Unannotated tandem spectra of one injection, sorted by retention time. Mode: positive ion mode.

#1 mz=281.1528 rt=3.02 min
107.047  999; 268.097  614; 133.064  578; 147.078  346; 281.153  255; 120.079  207; 187.112  148; 108.051  113; 225.044  101; 161.096  97

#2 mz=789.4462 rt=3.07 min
789.450  999; 785.492  96; 621.281  39; 478.196  34; 422.171  34; 133.086  32; 244.133  32; 468.451  32; 786.494  31; 144.040  30

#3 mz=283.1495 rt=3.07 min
283.152  999; 281.143  113; 180.070  89; 201.055  85; 205.153  85; 265.048  79; 225.091  73; 253.053  73; 177.070  67; 181.051  67

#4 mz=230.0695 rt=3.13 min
230.069  999; 105.032  541; 215.022  315; 149.059  169; 197.013  165; 179.001  110; 150.063  104; 160.990  74; 225.064  59; 207.052  53

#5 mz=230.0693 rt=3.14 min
230.069  999; 105.032  548; 215.022  225; 197.011  219; 150.061  171; 149.059  158; 179.001  146; 207.054  81; 225.064  66; 181.036  61

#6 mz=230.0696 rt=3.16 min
230.070  999; 105.031  504; 215.023  249; 149.058  183; 197.013  157; 150.061  116; 179.000  102; 163.027  78; 207.054  64; 212.102  58

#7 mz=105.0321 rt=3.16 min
105.033  999; 95.048  120; 77.037  115; 96.051  14; 81.033  6

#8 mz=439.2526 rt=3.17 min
233.077  999; 89.057  342; 177.115  158; 133.085  149; 221.144  123; 188.100  107; 144.077  99; 243.156  84; 166.090  80; 149.061  72

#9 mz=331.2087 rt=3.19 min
149.059  999; 331.209  958; 329.150  64; 329.191  62; 150.065  56; 301.121  51; 105.034  49; 255.121  41; 179.068  29; 245.177  29

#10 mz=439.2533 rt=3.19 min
233.077  999; 133.086  130; 89.059  108; 437.216  95; 166.091  61; 355.130  57; 354.116  52; 144.089  49; 110.875  48; 334.115  47

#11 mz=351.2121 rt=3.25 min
351.215  999; 319.170  100; 235.087  65; 259.140  61; 349.155  57; 349.209  56; 333.168  54; 230.134  51; 252.133  51; 334.135  51

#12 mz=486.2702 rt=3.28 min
486.272  999; 361.186  767; 484.289  439; 359.197  297; 349.143  198; 362.183  194; 345.140  124; 483.289  105; 303.170  97; 156.075  86

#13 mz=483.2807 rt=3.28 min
361.190  999; 359.193  365; 89.058  308; 349.143  271; 177.107  244; 138.089  200; 133.083  180; 121.064  178; 481.283  148; 345.147  141

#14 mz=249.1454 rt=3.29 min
249.145  999; 227.112  127; 207.102  117; 209.070  103; 129.058  75; 220.090  72; 246.079  67; 187.143  66; 232.125  66; 233.155  66

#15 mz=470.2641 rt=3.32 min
470.265  999; 345.181  539; 346.183  147; 468.304  120; 301.157  105; 285.161  65; 156.076  59; 126.090  41; 178.083  39; 286.163  38

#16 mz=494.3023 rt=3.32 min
474.357  999; 475.358  367; 128.068  126; 133.084  120; 177.111  103; 334.097  103; 180.105  87; 492.235  81; 89.057  76; 299.243  58

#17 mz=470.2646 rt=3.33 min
470.264  999; 345.178  513; 468.302  163; 346.181  148; 285.159  61; 156.075  52; 166.085  52; 272.147  42; 467.258  31; 344.175  30

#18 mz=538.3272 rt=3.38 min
133.085  999; 89.059  729; 155.098  412; 177.110  401; 102.065  348; 199.126  312; 124.080  256; 80.053  250; 337.105  239; 87.041  181

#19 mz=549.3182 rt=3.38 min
337.105  999; 89.058  235; 133.084  210; 177.114  141; 338.109  138; 233.078  121; 144.074  57; 451.168  53; 166.089  52; 232.134  51

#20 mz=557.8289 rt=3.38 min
557.833  999; 549.316  793; 89.057  559; 133.085  552; 188.097  390; 177.106  330; 555.190  267; 556.203  267; 232.125  255; 259.086  252

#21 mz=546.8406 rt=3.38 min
337.103  999; 338.108  229; 133.084  173; 89.057  146; 233.079  143; 177.109  70; 144.076  64; 545.263  63; 337.057  57; 188.103  53

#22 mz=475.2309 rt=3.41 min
180.100  999; 472.241  390; 249.148  387; 303.168  324; 201.056  213; 457.240  180; 347.154  171; 473.256  171; 131.084  159; 168.085  156

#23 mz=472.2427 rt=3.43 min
180.101  999; 472.242  498; 347.160  249; 303.171  210; 181.102  88; 348.158  72; 346.141  65; 304.168  52; 247.084  52; 469.240  40

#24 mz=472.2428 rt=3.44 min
180.099  999; 472.242  499; 303.170  478; 347.157  399; 345.149  252; 304.170  199; 181.104  189; 247.088  187; 470.229  181; 336.116  151

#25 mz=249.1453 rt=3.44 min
249.146  999; 239.176  73; 181.160  65; 105.033  59; 99.042  49; 163.106  49; 215.022  46; 235.933  38; 233.201  36; 107.083  35

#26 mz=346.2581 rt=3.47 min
346.261  999; 163.074  351; 164.080  337; 105.032  211; 279.038  151; 125.093  143; 160.132  134; 311.220  126; 187.145  123; 268.138  108

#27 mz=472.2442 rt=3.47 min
180.102  999; 347.160  585; 472.245  483; 303.168  319; 181.105  189; 345.141  181; 168.067  169; 348.175  102; 470.225  98; 285.121  85

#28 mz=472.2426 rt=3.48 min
180.102  999; 472.242  313; 303.164  268; 347.160  188; 345.144  139; 168.063  99; 126.091  92; 336.123  76; 181.107  67; 470.228  66

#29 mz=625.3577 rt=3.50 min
593.336  999; 468.249  867; 625.362  699; 344.173  676; 594.342  416; 301.155  361; 343.167  299; 469.256  260; 345.177  191; 285.160  177

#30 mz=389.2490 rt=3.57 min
389.251  999; 387.229  94; 387.066  59; 379.745  48; 387.188  48; 376.346  45; 355.273  44; 269.084  43; 179.005  41; 180.095  41

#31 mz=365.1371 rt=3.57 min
365.134  999; 363.182  30; 165.063  28; 331.216  21; 166.083  20; 314.089  19; 117.084  19; 203.169  18; 289.176  17; 269.054  17

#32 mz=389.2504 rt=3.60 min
389.252  999; 217.080  146; 387.229  84; 105.031  79; 207.134  75; 233.080  75; 387.180  56; 207.059  55; 149.062  51; 175.067  46

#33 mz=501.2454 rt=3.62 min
501.246  999; 499.241  46; 101.060  34; 375.149  29; 416.166  26; 86.096  24; 247.084  23; 333.125  20; 377.143  20; 498.939  20

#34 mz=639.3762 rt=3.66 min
639.378  999; 468.247  689; 593.328  541; 594.335  280; 344.169  253; 469.252  166; 343.163  140; 301.153  114; 289.160  76; 636.323  69

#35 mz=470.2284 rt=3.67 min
345.142  999; 470.228  688; 346.145  211; 213.140  97; 468.259  70; 467.266  57; 317.145  50; 345.077  43; 213.108  41; 261.108  40

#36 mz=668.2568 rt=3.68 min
336.122  999; 668.256  338; 351.210  236; 337.114  230; 306.077  160; 549.150  146; 349.179  140; 587.230  134; 544.220  108; 640.345  105

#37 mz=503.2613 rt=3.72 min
503.260  999; 501.228  61; 187.149  54; 315.229  53; 501.309  53; 125.090  46; 81.030  44; 205.118  44; 398.114  44; 201.165  41

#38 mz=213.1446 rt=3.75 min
213.146  999; 150.062  400; 105.034  318; 142.094  93; 99.041  86; 136.119  77; 168.074  73; 184.069  73; 195.135  73; 141.088  62

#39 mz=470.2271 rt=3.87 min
301.155  999; 302.157  276; 470.232  241; 261.110  219; 242.144  74; 273.162  66; 348.118  59; 233.081  56; 241.137  53; 468.219  50

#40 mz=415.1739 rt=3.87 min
415.171  999; 244.034  479; 290.099  183; 149.060  159; 168.074  137; 245.141  137; 261.110  130; 127.110  112; 233.102  105; 143.110  100

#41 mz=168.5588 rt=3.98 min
105.031  999; 157.051  440; 166.056  396; 148.990  161; 147.035  129; 166.032  121; 106.037  109; 117.074  79; 112.989  77; 128.990  74

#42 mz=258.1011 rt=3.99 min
258.100  999; 215.022  712; 164.076  426; 197.013  374; 163.075  372; 105.032  292; 197.084  228; 179.001  213; 117.089  137; 160.990  128

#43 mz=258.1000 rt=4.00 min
258.103  999; 164.077  853; 215.021  761; 163.077  573; 105.030  548; 179.000  477; 197.009  368; 160.981  238; 256.109  201; 117.003  167

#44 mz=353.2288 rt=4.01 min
353.229  999; 305.130  65; 316.680  42; 339.703  40; 105.030  39; 307.988  36; 229.041  33; 106.071  32; 330.705  32; 155.067  31

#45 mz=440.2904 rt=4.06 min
440.292  999; 315.206  717; 438.284  196; 438.183  162; 316.209  159; 126.089  142; 185.107  111; 199.119  69; 153.124  57; 233.087  56

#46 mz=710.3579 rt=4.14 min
710.363  999; 365.136  648; 281.127  390; 471.197  288; 392.315  278; 309.120  179; 411.328  177; 410.328  162; 357.273  157; 358.283  150

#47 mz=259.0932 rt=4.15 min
259.094  999; 227.060  14; 257.132  14; 172.049  13; 214.115  13; 207.173  11; 223.023  11; 209.065  11; 257.092  11; 250.014  10

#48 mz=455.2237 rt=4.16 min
455.226  999; 453.280  104; 189.006  95; 211.093  88; 437.268  81; 267.122  74; 145.106  72; 286.135  70; 453.250  70; 452.267  68

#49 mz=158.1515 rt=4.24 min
158.153  999; 102.092  239; 143.981  96; 143.045  91; 99.005  76; 97.003  72; 146.960  62; 97.062  57; 143.017  52; 139.011  44

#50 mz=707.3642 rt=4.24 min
365.133  999; 366.135  195; 379.165  192; 707.364  174; 195.108  153; 705.352  139; 363.218  136; 685.771  133; 367.144  130; 418.997  121

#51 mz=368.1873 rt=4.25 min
368.188  999; 366.138  338; 132.010  78; 308.170  76; 93.067  51; 323.199  43; 322.185  40; 192.029  39; 135.118  37; 95.083  30

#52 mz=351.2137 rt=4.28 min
351.212  999; 349.202  146; 154.949  106; 251.124  95; 151.100  85; 335.278  75; 209.115  73; 277.228  73; 197.135  69; 275.909  65

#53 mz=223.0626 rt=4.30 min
149.130  999; 208.031  999; 210.023  999; 217.077  943; 201.179  749; 206.993  721; 127.010  694; 160.114  694; 161.094  694; 217.035  666

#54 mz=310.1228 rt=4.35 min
166.956  999; 100.019  624; 118.031  483; 116.015  322; 254.062  283; 310.122  246; 223.015  230; 184.965  153; 197.999  139; 308.185  82

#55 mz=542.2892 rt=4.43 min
162.111  999; 542.287  399; 483.213  101; 163.114  98; 337.109  56; 484.215  37; 339.164  25; 381.181  24; 540.355  22

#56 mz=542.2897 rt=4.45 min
162.112  999; 542.289  247; 337.105  191; 255.148  120; 422.244  100; 483.179  94; 163.117  89; 498.498  76; 508.004  72; 105.071  60

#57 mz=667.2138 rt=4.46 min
353.099  999; 337.103  545; 354.104  228; 338.110  58; 355.108  26; 339.110  20

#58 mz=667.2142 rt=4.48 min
353.098  999; 337.104  484; 354.103  205; 338.107  85; 355.108  81; 133.091  23

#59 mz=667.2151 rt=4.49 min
353.097  999; 337.105  367; 354.100  160; 338.107  133; 180.104  64; 620.313  59; 263.079  52; 665.419  46; 257.041  44; 393.153  42

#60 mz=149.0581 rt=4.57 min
149.059  999; 105.032  200; 80.920  18; 121.037  15; 127.031  12; 77.983  10; 77.037  9; 132.003  9; 121.021  8

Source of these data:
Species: Homo sapiens
Mass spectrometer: maXis
Run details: material: feces
Data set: Danone fermentation study
Keywords: fecal, fermentation, fermented foods
MassIVE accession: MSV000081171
